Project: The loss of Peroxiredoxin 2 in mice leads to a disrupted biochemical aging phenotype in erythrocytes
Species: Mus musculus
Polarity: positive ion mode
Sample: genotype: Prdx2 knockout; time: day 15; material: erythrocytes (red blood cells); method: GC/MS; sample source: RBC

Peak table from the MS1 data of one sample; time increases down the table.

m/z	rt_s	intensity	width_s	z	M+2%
74.7	676	1.4e5	3	-	-
191.1	676	8.6e4	2	1	-
93.2	676	5.9e4	1	-	-
149.1	677	6.6e4	1	-	-
66.0	680	6.4e4	2	-	-
72.1	681	2.3e5	1	-	-
299.2	681	1.1e5	2	-	-
115.1	681	9.7e4	2	-	-
282.1	681	7.4e4	2	-	-
185.2	681	6.9e4	1	-	-
285.3	681	6.6e4	1	-	-
200.9	681	6.1e4	1	-	-
69.1	681	2.5e5	1	-	-
144.3	681	2.1e5	2	-	-
130.1	681	1.6e5	1	-	-
133.1	681	1.5e5	2	-	-
67.1	681	1.2e5	1	-	-
269.5	681	1.0e5	1	-	-
269.1	681	1.0e5	2	-	-
56.1	681	1.0e5	2	-	-
71.1	681	9.9e4	1	-	-
97.1	681	9.8e4	1	-	-
95.2	681	8.7e4	2	-	-
83.1	681	8.0e4	2	-	-
61.0	681	7.7e4	1	-	-
134.1	681	7.4e4	1	-	-
84.2	681	7.3e4	1	-	-
328.3	681	7.1e4	2	-	-
114.6	681	6.1e4	2	-	-
98.1	681	5.9e4	1	-	-
99.0	681	5.8e4	1	-	-
312.4	681	1.6e5	2	-	-
143.1	681	9.9e4	1	-	-
68.2	681	7.4e4	1	-	-
59.1	681	6.6e4	2	-	-
81.1	681	6.5e4	2	-	-
206.4	682	1.7e5	2	-	-
201.3	682	5.7e4	2	-	-
96.1	684	6.1e4	4	-	-
72.4	685	8.4e4	5	-	-
205.3	685	7.1e4	1	-	-
191.1	685	9.9e4	2	-	-
206.3	685	7.0e4	1	-	-
74.4	686	1.2e5	2	-	-
96.2	686	7.0e4	1	-	-
281.1	687	1.1e5	2	-	-
133.1	687	5.8e4	1	-	-
355.1	687	1.1e5	1	1	-
221.2	687	1.0e5	1	-	-
146.2	687	6.4e4	2	-	-
209.1	688	1.2e5	1	-	-
146.3	689	7.0e4	1	-	-
148.3	689	6.1e4	3	-	-
96.0	689	8.9e4	3	-	-
206.3	690	1.1e5	3	-	-
76.0	691	5.7e4	1	-	-
72.2	692	8.2e4	3	-	-
133.0	692	6.1e4	3	-	-
319.3	692	6.0e4	1	-	-
305.2	692	2.3e5	1	1	18
217.3	692	1.7e5	1	-	-
191.1	692	1.2e5	2	-	-
204.0	692	8.8e4	2	-	-
131.1	692	5.7e4	2	-	-
209.2	692	1.1e5	2	1	17
193.2	692	5.8e4	2	-	-
72.3	697	7.9e4	4	-	-
103.2	697	7.8e4	1	-	-
78.1	697	2.4e5	1	-	-
119.1	697	1.6e5	1	-	-
69.1	697	1.5e5	1	-	-
77.1	697	1.5e5	2	-	-
65.1	697	1.4e5	1	-	-
79.1	697	1.2e5	1	-	-
70.2	697	1.2e5	1	-	-
56.2	697	1.1e5	2	-	-
131.0	697	9.7e4	2	-	-
134.2	697	9.6e4	1	-	-
117.0	697	9.4e4	2	-	-
146.3	697	8.3e4	4	-	-
83.1	697	7.1e4	1	-	-
53.1	697	7.1e4	2	-	-
205.9	697	5.8e4	3	-	-
89.7	697	2.2e5	1	-	-
85.2	697	1.2e5	1	1	28
132.2	697	1.1e5	1	-	-
273.4	697	9.6e4	2	-	-
106.1	697	6.0e4	1	-	-
97.0	697	5.8e4	1	-	-
76.2	697	5.8e4	2	-	-
96.0	699	8.6e4	2	-	-
149.2	699	5.7e4	2	-	-
299.2	701	8.8e4	7	-	-
191.1	702	8.5e4	2	-	-
146.3	702	6.9e4	2	-	-
133.1	702	6.3e4	6	-	-
280.9	703	9.6e4	2	-	-
221.3	703	7.4e4	2	-	-
77.1	705	8.3e4	2	-	-
209.1	706	9.9e4	1	-	-
96.2	706	7.4e4	3	-	-
148.2	706	6.4e4	6	-	-
76.2	706	5.7e4	1	-	-
327.2	707	5.8e4	2	-	-
74.2	708	7.8e4	2	-	-
206.2	708	6.5e4	2	-	-
76.8	708	6.1e4	6	-	-
72.4	709	7.7e4	4	-	-
327.4	709	1.4e5	1	1	-
69.0	709	6.1e4	3	-	-
281.3	709	6.6e4	2	-	-
55.2	709	5.8e4	3	-	-
146.4	710	7.0e4	5	-	-
281.1	710	1.3e5	4	-	-
133.1	711	6.0e4	1	1	-
77.1	711	6.8e4	2	-	-
282.1	713	6.8e4	3	-	-
191.1	713	8.4e4	2	-	-
281.1	714	1.3e5	3	-	-
209.2	714	7.6e4	8	-	-
146.4	714	7.1e4	2	-	-
298.4	715	1.0e5	1	-	-
193.1	715	6.4e4	2	-	-
205.7	715	5.7e4	2	-	-
211.1	715	2.1e5	1	-	-
297.2	715	1.2e5	1	1	-
315.2	715	1.0e5	1	1	-
314.2	715	8.7e4	1	-	-
387.2	715	6.3e4	2	-	-
369.1	715	6.3e4	1	-	-
225.2	715	5.7e4	1	-	-
72.3	716	8.1e4	2	-	-
133.1	716	8.1e4	3	-	-
206.4	716	8.2e4	3	-	-
148.0	716	6.1e4	5	-	-
96.2	717	9.9e4	1	-	-
191.0	717	9.1e4	2	-	-
74.1	717	9.6e4	3	-	-
56.1	717	1.6e5	2	-	-
57.2	717	8.7e4	1	-	-
146.3	717	7.6e4	2	-	-
55.2	717	7.3e4	2	-	-
193.1	718	6.2e4	2	-	-
70.1	718	6.6e4	2	-	-
205.2	719	5.9e4	2	-	-
281.1	720	1.5e5	4	-	-
221.2	720	9.9e4	2	1	-
343.2	720	8.0e4	2	-	-
299.1	721	2.6e5	1	-	-
227.1	721	2.4e5	1	1	-
211.1	721	1.8e5	1	-	-
315.1	721	1.3e5	1	-	-
133.0	721	1.3e5	1	-	-
342.2	721	1.2e5	2	-	-
191.1	721	9.5e4	2	-	-
300.2	721	9.4e4	1	-	-
243.2	721	8.5e4	1	-	-
204.3	721	6.6e4	2	-	-
239.2	721	5.7e4	1	-	-
72.1	721	1.2e5	2	-	-
226.4	721	7.0e4	2	-	-
145.9	721	7.5e4	2	-	-
314.3	721	5.8e4	1	-	-
205.7	722	7.1e4	1	-	-
81.1	722	1.4e5	1	-	-
116.4	722	6.3e4	2	-	-
79.2	722	6.0e4	2	-	-
149.9	722	5.9e4	1	-	-
95.2	722	1.5e5	1	-	-
146.7	722	1.3e5	1	-	-
93.1	722	8.9e4	3	-	-
135.3	722	6.1e4	2	-	-
143.1	723	5.9e4	2	-	-
68.2	723	5.7e4	1	-	-
94.7	723	6.0e4	2	-	-
145.2	723	1.6e5	1	-	-
96.1	723	1.4e5	1	-	-
57.1	723	1.3e5	2	-	-
131.2	723	1.2e5	3	-	-
83.2	723	1.0e5	2	-	-
132.1	723	9.8e4	2	-	-
84.2	723	7.8e4	1	-	-
193.1	723	7.4e4	2	-	-
109.1	723	7.1e4	2	-	-
122.9	723	7.0e4	2	-	-
110.2	723	6.7e4	3	-	-
94.0	723	5.7e4	3	-	-
69.1	724	2.1e5	2	-	-
67.1	724	1.8e5	3	-	-
74.1	724	1.8e5	2	-	-
97.1	724	1.8e5	1	-	-
128.7	724	1.8e5	2	-	-
56.2	724	1.1e5	1	-	-
54.2	724	1.0e5	2	-	-
118.1	724	8.9e4	1	-	-
115.9	724	8.8e4	1	-	-
119.0	724	7.6e4	1	-	-
184.9	724	7.1e4	2	-	-
71.6	724	6.4e4	2	-	-
149.0	724	7.5e4	2	-	-
98.1	724	6.7e4	1	-	-
80.2	724	6.1e4	2	-	-
128.0	724	6.1e4	3	-	-
222.3	724	5.8e4	2	-	-
146.4	724	1.0e5	2	-	-
206.2	724	7.6e4	6	-	-
148.1	724	7.4e4	2	-	-
146.1	724	6.8e4	2	-	-
209.2	725	9.4e4	4	-	-
193.1	725	6.8e4	2	-	-
76.1	725	6.9e4	1	-	-
205.1	726	6.0e4	1	-	-
281.1	726	1.1e5	6	-	-
188.1	727	7.7e4	1	-	-
191.1	728	8.0e4	4	1	-
68.3	729	5.7e4	2	-	-
131.1	729	2.6e5	1	-	-
69.1	729	2.2e5	1	-	-
116.1	729	1.9e5	2	-	-
201.2	729	1.5e5	1	1	-
133.1	729	1.3e5	1	-	-
61.0	729	7.8e4	1	-	-
340.4	729	7.2e4	3	-	-
81.1	729	7.0e4	1	-	-
93.0	729	7.0e4	4	-	-
185.2	729	6.7e4	1	-	-
356.4	729	6.6e4	1	-	-
57.2	729	1.8e5	1	-	-
130.1	729	1.7e5	1	-	-
146.0	729	9.7e4	3	-	-
83.1	729	9.6e4	2	-	-
115.2	729	7.9e4	1	-	-
67.2	729	7.8e4	1	-	-
56.2	729	7.6e4	1	-	-
98.0	729	7.3e4	1	-	-
97.0	729	7.2e4	1	-	-
71.1	729	7.0e4	1	-	-
59.0	729	6.5e4	1	-	-
192.8	729	6.2e4	2	-	-
93.2	729	6.3e4	4	-	-
283.1	730	6.8e4	2	-	-
100.1	730	5.7e4	1	-	-
145.5	730	6.0e4	3	-	-
149.2	731	6.1e4	2	-	-
177.1	731	5.7e4	1	-	-
72.5	732	9.8e4	2	-	-
221.0	732	5.9e4	3	-	-
74.5	732	1.1e5	2	-	-
191.0	733	9.6e4	3	-	-
77.0	733	8.5e4	3	-	-
221.2	734	6.0e4	2	-	-
206.5	735	1.2e5	2	-	-
93.1	735	6.8e4	3	-	-
191.2	735	8.4e4	4	-	-
148.1	735	6.6e4	2	-	-
209.1	737	7.5e4	3	-	-
131.1	737	5.9e4	4	-	-
205.9	737	7.8e4	2	-	-
96.1	737	6.2e4	2	-	-
55.1	739	6.1e4	3	-	-
117.2	739	6.0e4	2	-	-
148.3	739	8.3e4	1	-	-
206.5	739	1.3e5	1	-	-
95.3	739	6.0e4	2	-	-
217.1	741	8.1e4	2	-	-
129.2	742	6.3e4	3	-	-
76.6	742	6.1e4	2	-	-
280.7	742	6.1e4	2	-	-
221.2	743	5.8e4	3	-	-
72.5	743	1.4e5	2	-	-
96.2	744	7.1e4	1	-	-
101.3	744	8.0e4	1	-	-
206.5	744	1.2e5	2	-	-
116.7	744	1.1e5	2	-	-
89.1	744	1.0e5	1	-	-
300.0	744	8.1e4	1	-	-
95.2	744	7.6e4	2	-	-
71.1	744	2.3e5	1	-	-
85.1	744	2.0e5	2	1	-
69.1	744	1.7e5	1	-	-
119.1	744	1.7e5	1	-	-
78.0	744	1.4e5	1	-	-
77.0	744	1.3e5	2	-	-
56.1	744	1.2e5	1	-	-
301.3	744	1.2e5	1	-	-
134.1	744	1.1e5	1	-	-
79.1	744	1.0e5	1	-	-
65.2	744	9.8e4	1	-	-
146.3	744	6.0e4	2	-	-
103.1	744	6.0e4	2	-	-
70.1	745	1.0e5	2	-	-
106.0	745	9.5e4	1	1	20
83.2	745	7.5e4	1	-	-
102.7	745	7.4e4	1	-	-
303.1	745	7.3e4	2	-	-
145.8	745	6.5e4	3	-	-
132.8	745	1.0e5	1	-	-
191.1	745	9.2e4	6	-	-
193.1	747	8.0e4	2	-	-
298.9	747	5.7e4	2	-	-
341.1	747	6.0e4	3	-	-
146.5	748	6.5e4	3	-	-
205.1	748	5.7e4	2	-	-
281.2	748	1.4e5	3	-	-
221.2	748	1.1e5	1	-	-
356.2	748	7.3e4	2	1	-
206.3	748	1.0e5	2	-	-
148.1	748	6.6e4	5	-	-
145.8	748	6.5e4	1	-	-
72.3	748	7.8e4	3	-	-
429.1	748	5.8e4	1	1	-
204.0	749	6.6e4	3	-	-
145.1	749	5.6e4	1	-	-
299.2	750	9.2e4	2	-	-
69.0	750	6.0e4	2	-	-
217.2	750	8.0e4	1	-	-
204.4	750	7.6e4	1	-	-
149.1	751	8.5e4	2	-	-
205.9	752	6.4e4	2	-	-
282.1	752	6.1e4	1	-	-
148.5	753	5.8e4	1	-	-
72.1	754	1.0e5	3	-	-
96.1	754	1.0e5	4	-	-
83.1	754	7.0e4	1	-	-
56.2	754	6.9e4	3	-	-
57.2	754	6.8e4	1	-	-
281.0	755	1.4e5	3	-	-
107.2	755	8.1e4	1	-	-
133.0	755	1.7e5	2	-	-
106.1	755	1.7e5	1	-	-
118.9	755	1.3e5	2	-	-
69.0	755	1.3e5	1	-	-
78.0	755	1.2e5	1	-	-
131.0	755	1.1e5	2	-	-
145.2	755	7.3e4	3	-	-
135.2	755	6.9e4	1	-	-
116.1	755	6.4e4	2	-	-
134.1	755	5.9e4	1	-	-
67.2	755	2.4e5	1	1	-
77.0	755	2.4e5	1	-	-
91.1	755	2.3e5	1	-	-
117.2	755	2.1e5	1	-	-
55.1	755	1.4e5	2	-	-
120.1	755	1.4e5	1	-	-
129.2	755	1.4e5	2	-	-
105.0	755	1.4e5	2	-	-
81.1	755	1.2e5	1	-	-
74.1	755	1.1e5	2	-	-
121.1	755	1.0e5	2	-	-
95.2	755	1.0e5	3	-	-
92.2	755	9.7e4	1	-	-
133.4	755	9.7e4	2	-	-
148.2	755	9.6e4	2	-	-
94.2	755	8.1e4	1	-	-
175.3	755	6.5e4	1	-	-
106.8	755	6.3e4	2	-	-
150.2	755	6.3e4	2	-	-
66.3	755	6.3e4	2	-	-
116.7	756	9.7e4	2	-	-
91.0	756	8.0e4	3	-	-
128.8	756	7.6e4	2	-	-
341.1	756	5.8e4	7	-	-
144.2	756	5.7e4	1	-	-
119.2	756	6.4e4	1	-	-
258.3	757	6.0e4	1	-	-
133.7	757	6.6e4	1	-	-
191.0	758	1.3e5	1	-	-
72.0	759	7.7e4	2	-	-
56.3	759	1.2e5	1	-	-
57.2	759	1.0e5	2	-	-
85.2	759	5.8e4	1	-	-
55.2	759	1.1e5	2	-	-
56.0	759	1.1e5	2	-	-
81.1	759	7.5e4	1	-	-
67.1	759	7.4e4	2	-	-
327.0	759	6.3e4	2	-	-
129.0	760	8.2e4	2	-	-
149.2	760	7.0e4	3	-	-
206.2	760	1.4e5	3	-	-
209.2	760	1.0e5	5	-	-
70.3	761	9.0e4	1	-	-
132.8	761	6.4e4	2	-	-
221.1	761	9.9e4	2	1	-
146.4	761	8.4e4	2	-	-
191.2	762	6.0e4	2	-	-
315.2	762	5.8e4	2	-	-
318.2	762	1.2e5	1	-	-
146.7	763	1.9e5	2	-	-
299.2	763	9.5e4	5	-	-
206.6	763	1.5e5	2	-	-
117.0	763	6.6e4	2	-	-
191.0	764	8.9e4	2	-	-
69.1	764	6.1e4	1	-	-
341.1	764	6.1e4	1	-	-
205.7	765	7.4e4	3	-	-
325.8	765	6.0e4	1	-	-
76.0	765	5.7e4	4	-	-
206.5	765	1.4e5	2	-	-
93.0	765	7.0e4	2	-	-
96.0	767	6.2e4	1	-	-
